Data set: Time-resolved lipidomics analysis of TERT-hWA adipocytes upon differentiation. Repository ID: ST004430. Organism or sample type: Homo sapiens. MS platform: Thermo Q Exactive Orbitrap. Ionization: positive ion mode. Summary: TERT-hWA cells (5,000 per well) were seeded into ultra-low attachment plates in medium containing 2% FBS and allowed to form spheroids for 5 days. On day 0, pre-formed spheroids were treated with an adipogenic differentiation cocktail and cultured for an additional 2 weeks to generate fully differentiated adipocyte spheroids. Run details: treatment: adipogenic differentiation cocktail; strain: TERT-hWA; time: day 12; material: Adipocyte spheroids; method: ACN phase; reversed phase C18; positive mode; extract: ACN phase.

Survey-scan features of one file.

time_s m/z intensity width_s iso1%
217 526.4323 4.8e5 54 30
217 659.2875 2.1e5 11 -
220 682.3640 1.0e6 11 39
220 654.3327 9.1e5 11 36
220 360.3111 6.5e5 11 25
220 315.2532 4.3e5 11 19
220 535.3061 2.9e5 11 -
220 332.2798 2.7e5 14 -
220 337.2351 2.2e5 11 -
220 517.2955 1.9e5 11 -
231 342.3734 3.6e5 14 25
236 672.5263 2.4e5 13 36
236 312.3627 2.1e5 99 24
236 438.2985 1.9e5 11 -
239 404.3012 3.6e7 8 23
239 432.3325 3.2e7 8 25
239 409.2564 1.5e7 8 23
239 425.2305 4.1e6 11 23
239 499.3424 4.0e6 11 31
239 271.1906 2.9e6 8 18
239 521.3245 7.2e5 11 31
239 481.3319 6.8e5 11 35
239 418.3167 5.6e5 8 22
242 544.4005 3.4e6 11 35
242 628.5003 2.9e5 13 36
244 470.3251 2.5e5 13 -
244 711.5059 1.9e5 11 99
247 367.2272 1.2e6 11 26
247 412.2851 5.1e5 16 -
247 374.2694 4.9e5 8 24
247 584.4741 4.3e5 13 34
247 402.3010 3.5e5 8 -
250 689.4932 2.5e5 11 85
252 540.4480 5.0e5 13 31
252 667.4799 3.4e5 11 77
255 645.4669 4.4e5 11 65
255 430.3899 3.9e5 13 26
258 623.4535 5.0e5 11 73
258 400.3792 1.8e5 13 -
260 601.4404 6.7e5 11 71
